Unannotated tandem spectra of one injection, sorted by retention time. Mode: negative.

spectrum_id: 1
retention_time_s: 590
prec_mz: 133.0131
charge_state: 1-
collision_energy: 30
msms:
  123.411: 650
  113.161: 597
  112.067: 689
  104.071: 542
  80.165: 713
  75.479: 599
  71.012: 999
  66.567: 649

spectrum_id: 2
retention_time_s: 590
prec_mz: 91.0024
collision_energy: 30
msms:
  67.797: 999
  56.531: 864
  54.831: 871

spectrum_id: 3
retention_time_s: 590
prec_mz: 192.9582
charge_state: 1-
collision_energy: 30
msms:
  192.958: 152
  164.963: 943
  148.968: 104
  61.987: 999

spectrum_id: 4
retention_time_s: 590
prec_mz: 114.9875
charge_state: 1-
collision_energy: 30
msms:
  102.988: 999
  86.993: 167
  70.998: 56

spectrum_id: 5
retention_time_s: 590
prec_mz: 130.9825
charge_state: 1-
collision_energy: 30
msms:
  109.032: 58
  102.987: 999
  74.992: 64

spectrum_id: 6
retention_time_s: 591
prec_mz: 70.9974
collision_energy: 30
msms:
  52.129: 835
  51.863: 999
  50.403: 844

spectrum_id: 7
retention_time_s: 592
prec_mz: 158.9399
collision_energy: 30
msms:
  130.983: 999
  114.988: 125
  102.988: 310
  86.993: 100

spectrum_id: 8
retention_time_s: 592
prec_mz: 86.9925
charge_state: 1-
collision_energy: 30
msms:
  74.992: 999
  73.323: 150
  58.009: 157
  55.729: 158

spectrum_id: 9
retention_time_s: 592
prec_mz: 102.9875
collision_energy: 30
msms:
  91.642: 195
  75.438: 188
  74.992: 999

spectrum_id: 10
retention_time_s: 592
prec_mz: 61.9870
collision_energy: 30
msms:
  61.987: 999

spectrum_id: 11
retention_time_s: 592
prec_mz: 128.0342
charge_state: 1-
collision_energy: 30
msms:
  128.034: 999
  51.413: 22
  50.589: 19

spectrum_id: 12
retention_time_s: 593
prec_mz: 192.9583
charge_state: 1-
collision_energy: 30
msms:
  192.958: 150
  164.963: 973
  148.969: 40
  61.987: 999

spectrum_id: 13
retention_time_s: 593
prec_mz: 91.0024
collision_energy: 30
msms:
  86.389: 939
  50.509: 999

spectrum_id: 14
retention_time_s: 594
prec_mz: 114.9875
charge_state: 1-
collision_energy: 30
msms:
  102.988: 999
  86.993: 180
  70.998: 48

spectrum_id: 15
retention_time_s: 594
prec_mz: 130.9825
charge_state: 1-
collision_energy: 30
msms:
  102.988: 999
  66.373: 133
  59.051: 140
  57.316: 128
  51.013: 138

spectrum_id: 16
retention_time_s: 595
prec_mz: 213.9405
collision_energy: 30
msms:
  201.759: 563
  186.026: 897
  148.112: 999
  84.907: 668
  66.965: 595

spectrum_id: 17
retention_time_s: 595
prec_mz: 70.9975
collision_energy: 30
msms:
  65.029: 999
  59.653: 811
  56.191: 823
  53.314: 847

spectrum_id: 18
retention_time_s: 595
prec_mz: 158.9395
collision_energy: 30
msms:
  130.983: 999
  114.988: 138
  102.988: 326
  86.993: 113

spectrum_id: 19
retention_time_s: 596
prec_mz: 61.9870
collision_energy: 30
msms:
  61.987: 999

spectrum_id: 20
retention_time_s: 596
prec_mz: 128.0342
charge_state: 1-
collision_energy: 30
msms:
  128.034: 999
  104.069: 20
  55.505: 23
  51.326: 20

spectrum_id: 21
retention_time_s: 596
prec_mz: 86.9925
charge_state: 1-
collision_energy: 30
msms:
  80.314: 674
  74.993: 999

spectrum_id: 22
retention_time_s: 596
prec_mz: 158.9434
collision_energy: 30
msms:
  130.983: 999
  114.988: 120
  102.988: 312
  86.993: 101

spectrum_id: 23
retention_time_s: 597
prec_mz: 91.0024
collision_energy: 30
msms:
  87.065: 927
  87.002: 932
  82.974: 745
  74.105: 774
  67.094: 779
  64.909: 999
  62.929: 814
  58.088: 797
  50.031: 838

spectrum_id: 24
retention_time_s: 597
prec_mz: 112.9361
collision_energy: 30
msms:
  112.936: 999
  97.512: 31
  90.335: 27
  85.615: 27
  79.956: 195
  79.397: 26
  68.994: 31
  68.472: 25
  61.391: 25

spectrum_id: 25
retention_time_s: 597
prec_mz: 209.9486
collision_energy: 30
msms:
  209.949: 691
  61.987: 999

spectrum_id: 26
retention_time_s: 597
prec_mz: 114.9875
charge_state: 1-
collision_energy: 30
msms:
  102.988: 999
  86.993: 150
  70.998: 40

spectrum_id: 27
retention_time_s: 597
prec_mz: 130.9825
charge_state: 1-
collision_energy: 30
msms:
  111.973: 562
  107.895: 539
  102.988: 999
  91.767: 578
  86.641: 591
  59.301: 517

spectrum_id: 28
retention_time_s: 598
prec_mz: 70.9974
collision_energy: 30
msms:
  53.215: 999

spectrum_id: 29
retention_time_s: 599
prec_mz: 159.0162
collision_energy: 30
msms:
  130.983: 999
  114.988: 131
  102.988: 320
  86.993: 105

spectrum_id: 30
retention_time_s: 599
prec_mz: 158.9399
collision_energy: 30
msms:
  130.983: 999
  114.988: 124
  102.988: 325
  86.993: 103

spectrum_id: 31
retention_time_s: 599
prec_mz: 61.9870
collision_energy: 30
msms:
  61.987: 999

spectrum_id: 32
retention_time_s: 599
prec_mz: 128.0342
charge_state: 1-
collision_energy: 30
msms:
  128.034: 999
  106.307: 23
  89.590: 23
  76.420: 23
  64.078: 24

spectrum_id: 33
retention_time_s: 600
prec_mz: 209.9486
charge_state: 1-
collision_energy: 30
msms:
  209.949: 766
  61.987: 999

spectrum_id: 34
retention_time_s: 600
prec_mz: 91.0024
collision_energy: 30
msms:
  87.361: 999

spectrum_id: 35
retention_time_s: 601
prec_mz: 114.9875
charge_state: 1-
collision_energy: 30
msms:
  102.988: 999
  86.993: 76

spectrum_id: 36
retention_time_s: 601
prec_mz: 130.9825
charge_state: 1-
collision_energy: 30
msms:
  73.409: 999
  57.853: 861
  52.368: 715
  52.306: 857

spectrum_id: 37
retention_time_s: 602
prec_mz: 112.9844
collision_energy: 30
msms:
  92.162: 961
  65.825: 999
  64.256: 868
  57.245: 994

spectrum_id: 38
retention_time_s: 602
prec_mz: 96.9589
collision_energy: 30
msms:
  96.959: 999
  79.956: 54
  78.958: 105

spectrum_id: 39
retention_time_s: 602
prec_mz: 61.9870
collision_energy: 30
msms:
  61.987: 999

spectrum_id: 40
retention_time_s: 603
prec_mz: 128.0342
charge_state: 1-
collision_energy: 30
msms:
  128.034: 999

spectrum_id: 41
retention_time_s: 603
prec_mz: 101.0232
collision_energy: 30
msms:
  101.024: 351
  73.028: 999
  59.012: 356
  56.081: 161

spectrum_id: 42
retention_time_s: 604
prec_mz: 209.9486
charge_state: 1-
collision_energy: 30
msms:
  209.949: 696
  61.987: 999

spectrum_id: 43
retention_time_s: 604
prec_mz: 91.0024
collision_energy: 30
msms:
  88.906: 848
  85.282: 773
  83.123: 987
  74.684: 999
  51.759: 852

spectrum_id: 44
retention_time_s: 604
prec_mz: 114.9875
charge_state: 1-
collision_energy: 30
msms:
  102.988: 999
  86.992: 59

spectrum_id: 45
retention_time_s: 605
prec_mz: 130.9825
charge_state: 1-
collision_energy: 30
msms:
  99.883: 999
  93.122: 886
  84.981: 826
  66.296: 888

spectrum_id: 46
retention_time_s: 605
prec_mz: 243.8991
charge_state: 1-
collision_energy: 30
msms:
  243.899: 381
  197.906: 432
  61.987: 999

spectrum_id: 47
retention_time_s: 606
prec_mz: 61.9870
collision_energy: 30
msms:
  61.987: 999

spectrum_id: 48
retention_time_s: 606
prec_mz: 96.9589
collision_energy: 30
msms:
  96.959: 999
  79.956: 52
  78.958: 39

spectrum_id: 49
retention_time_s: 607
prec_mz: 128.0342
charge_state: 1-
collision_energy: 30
msms:
  128.034: 999
  89.871: 22
  82.029: 28
  56.046: 20

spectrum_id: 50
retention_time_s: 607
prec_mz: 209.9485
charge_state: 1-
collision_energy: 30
msms:
  209.949: 796
  61.987: 999

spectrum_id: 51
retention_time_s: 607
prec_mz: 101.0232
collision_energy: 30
msms:
  101.023: 465
  90.866: 212
  73.028: 999
  59.013: 457
  56.066: 205

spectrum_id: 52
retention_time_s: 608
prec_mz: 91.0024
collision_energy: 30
msms:
  88.880: 999
  70.567: 839
  68.846: 799
  66.019: 857
  50.385: 889

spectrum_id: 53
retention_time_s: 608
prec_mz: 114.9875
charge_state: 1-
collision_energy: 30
msms:
  102.988: 999
  86.993: 79

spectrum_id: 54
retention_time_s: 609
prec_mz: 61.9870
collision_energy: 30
msms:
  61.987: 999

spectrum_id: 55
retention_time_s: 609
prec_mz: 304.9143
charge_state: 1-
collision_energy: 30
msms:
  174.955: 999
  146.960: 503

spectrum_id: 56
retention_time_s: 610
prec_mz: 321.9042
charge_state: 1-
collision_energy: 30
msms:
  191.946: 999
  163.951: 133
  61.987: 501

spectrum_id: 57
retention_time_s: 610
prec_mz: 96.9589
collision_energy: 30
msms:
  96.959: 999
  79.956: 62
  78.958: 6

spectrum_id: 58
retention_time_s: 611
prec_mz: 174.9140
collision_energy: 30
msms:
  146.960: 999
  118.965: 149

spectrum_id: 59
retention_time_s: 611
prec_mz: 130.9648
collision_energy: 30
msms:
  118.965: 999
  90.970: 56

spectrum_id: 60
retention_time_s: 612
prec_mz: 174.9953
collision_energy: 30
msms:
  146.960: 999
  118.965: 156

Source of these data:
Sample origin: Arabidopsis thaliana
Acquired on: Thermo Q Exactive HF hybrid Orbitrap
Material: plant tissue
Method: HILIC amide, negative mode
Title: Arabidopsis Nit1 knockout metabolomics
